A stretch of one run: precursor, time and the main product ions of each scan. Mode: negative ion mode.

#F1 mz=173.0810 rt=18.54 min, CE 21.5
dominant: [111.080 / 173.081]
minor: [59.012 / 97.991 / 99.924 / 115.920 / 116.927 / 117.849]

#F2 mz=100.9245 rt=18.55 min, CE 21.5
dominant: [100.925]
minor: [70.984]

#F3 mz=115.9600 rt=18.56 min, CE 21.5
dominant: [99.924]
major: [70.003]

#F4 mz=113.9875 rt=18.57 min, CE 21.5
dominant: [68.994 / 69.998]
minor: [97.930 / 113.988]
trace: [80.909 / 105.032]

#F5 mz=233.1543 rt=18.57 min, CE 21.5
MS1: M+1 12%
dominant: [233.154]
minor: [70.984]
trace: [70.988 / 188.943 / 201.940]

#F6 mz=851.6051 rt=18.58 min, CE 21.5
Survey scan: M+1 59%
dominant: [209.042 / 235.239 / 252.207 / 295.201 / 300.208 / 737.636 / 749.531 / 791.713]

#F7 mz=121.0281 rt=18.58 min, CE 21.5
dominant: [121.028]
minor: [71.073]
trace: [70.004 / 91.982]

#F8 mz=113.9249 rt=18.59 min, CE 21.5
dominant: [68.994 / 113.925]
major: [69.998]
minor: [97.930]
trace: [54.938 / 59.049 / 67.947]

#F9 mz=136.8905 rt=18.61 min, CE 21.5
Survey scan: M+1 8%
dominant: [136.891]
minor: [93.033]
trace: [93.044]

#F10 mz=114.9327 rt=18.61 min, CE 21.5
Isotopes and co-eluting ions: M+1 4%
dominant: [99.924 / 114.933]
minor: [68.994 / 97.930]
trace: [58.943 / 66.015]

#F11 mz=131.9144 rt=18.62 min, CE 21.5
dominant: [115.919]
minor: [99.924 / 100.932]
trace: [116.927]

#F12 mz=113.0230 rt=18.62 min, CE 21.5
dominant: [68.994]
trace: [59.049]

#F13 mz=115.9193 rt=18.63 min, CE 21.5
dominant: [115.919]
minor: [99.924]
trace: [97.930 / 100.924]

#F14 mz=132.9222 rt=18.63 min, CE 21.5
dominant: [115.919]
major: [132.922]
minor: [100.932]
trace: [116.919]

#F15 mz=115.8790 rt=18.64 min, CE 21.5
dominant: [99.924]
minor: [115.879]

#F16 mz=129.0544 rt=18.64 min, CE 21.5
dominant: [85.028 / 99.924 / 129.055]
major: [88.890 / 107.950]

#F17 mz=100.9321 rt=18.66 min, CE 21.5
dominant: [100.932]
major: [99.924 / 100.925]
trace: [100.899]

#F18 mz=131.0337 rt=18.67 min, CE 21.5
dominant: [113.925]
major: [87.044 / 99.924]
minor: [98.938 / 131.034]
trace: [71.099]

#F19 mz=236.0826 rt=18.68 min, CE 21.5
dominant: [176.024 / 178.040]
major: [91.930 / 103.919 / 135.992 / 174.009 / 178.054 / 203.941 / 204.939 / 219.080 / 219.099 / 236.081]
minor: [107.058 / 201.922]

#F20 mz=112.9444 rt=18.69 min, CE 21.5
dominant: [68.994]
trace: [59.049]

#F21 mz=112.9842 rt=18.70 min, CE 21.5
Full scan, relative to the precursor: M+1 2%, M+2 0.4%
dominant: [68.994]
minor: [112.984]
trace: [59.049]

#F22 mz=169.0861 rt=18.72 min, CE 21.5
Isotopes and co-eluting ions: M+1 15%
dominant: [125.096]
major: [169.086]
minor: [71.049 / 75.000 / 95.128 / 97.064 / 125.060]

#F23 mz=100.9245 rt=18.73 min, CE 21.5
dominant: [100.925]
trace: [83.929]

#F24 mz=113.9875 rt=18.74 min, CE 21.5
dominant: [68.994 / 69.998]
major: [97.930]
minor: [113.988]
trace: [57.033 / 59.049]

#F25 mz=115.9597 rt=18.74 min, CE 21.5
dominant: [99.924]
minor: [115.960]

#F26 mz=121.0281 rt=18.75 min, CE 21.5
dominant: [121.028]
minor: [70.987]
trace: [79.949 / 81.087]

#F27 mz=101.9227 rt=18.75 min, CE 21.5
dominant: [99.924 / 101.923]

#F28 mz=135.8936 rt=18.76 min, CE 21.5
dominant: [135.893]
major: [71.126]
minor: [51.354 / 52.256 / 71.120 / 71.131 / 81.719 / 96.770 / 115.561]

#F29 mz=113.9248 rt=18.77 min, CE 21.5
dominant: [68.994 / 113.925]
major: [69.998]
minor: [97.930]
trace: [59.049 / 76.956]

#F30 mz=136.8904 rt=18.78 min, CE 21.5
dominant: [136.890]
minor: [93.033]
trace: [58.006 / 93.013 / 93.044 / 94.882 / 100.001]

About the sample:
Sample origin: Solanum lycopersicum
Instrument: Thermo Q Exactive Plus Orbitrap
Preparation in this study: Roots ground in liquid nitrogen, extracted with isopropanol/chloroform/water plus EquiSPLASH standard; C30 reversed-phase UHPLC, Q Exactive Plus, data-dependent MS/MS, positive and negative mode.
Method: C30 reversed phase, negative mode
Extract: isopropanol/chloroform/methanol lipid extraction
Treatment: hypoxia (48 h waterlogging)
Strain: Moneymaker
Material: roots
Data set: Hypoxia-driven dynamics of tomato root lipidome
